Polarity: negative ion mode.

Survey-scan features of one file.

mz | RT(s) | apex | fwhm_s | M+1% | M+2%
126.877 | 735 | 5.1e0 | 5 | - | -
160.844 | 735 | 2.5e1 | 11 | - | -
113.931 | 735 | 7.0e0 | 4 | - | -
293.177 | 735 | 4.1e0 | 5 | - | -
195.815 | 736 | 2.6e1 | 9 | - | -
168.838 | 737 | 2.0e1 | 6 | - | -
145.923 | 737 | 6.1e0 | 2 | - | -
117.931 | 737 | 2.1e1 | 6 | - | -
178.981 | 737 | 1.2e1 | 6 | - | -
114.937 | 737 | 1.1e1 | 4 | - | -
174.837 | 738 | 1.3e1 | 3 | - | -
118.928 | 738 | 1.1e1 | 8 | - | -
174.872 | 738 | 8.1e0 | 4 | - | -
199.811 | 738 | 1.4e1 | 4 | - | -
164.834 | 739 | 8.0e0 | 8 | - | -
113.928 | 739 | 5.1e0 | 6 | - | -
173.868 | 739 | 1.1e1 | 3 | - | -
293.173 | 739 | 7.1e0 | 4 | - | -
406.274 | 740 | 8.1e0 | 4 | - | -
134.893 | 740 | 2.9e1 | 5 | - | -
122.894 | 740 | 5.2e0 | 4 | - | -
199.804 | 741 | 1.3e1 | 7 | - | -
465.295 | 741 | 3.0e0 | 4 | - | -
162.840 | 742 | 2.1e1 | 12 | - | -
117.926 | 742 | 2.1e1 | 9 | - | -
163.865 | 742 | 1.1e1 | 5 | - | -
118.994 | 742 | 7.5e0 | 9 | - | -
178.862 | 743 | 8.1e0 | 5 | - | -
145.928 | 743 | 6.1e0 | 2 | - | -
127.872 | 743 | 1.6e1 | 7 | - | -
174.869 | 744 | 1.4e1 | 4 | - | -
232.822 | 744 | 4.1e0 | 3 | - | -
135.907 | 744 | 7.1e0 | 3 | - | -
312.167 | 745 | 1.4e1 | 3 | - | -
112.987 | 745 | 1.1e1 | 6 | - | -
137.890 | 745 | 3.0e0 | 4 | - | -
160.843 | 746 | 2.2e1 | 19 | - | -
183.015 | 746 | 1.7e1 | 6 | - | -
197.810 | 747 | 3.6e1 | 15 | - | -
485.287 | 747 | 2.9e1 | 12 | - | -
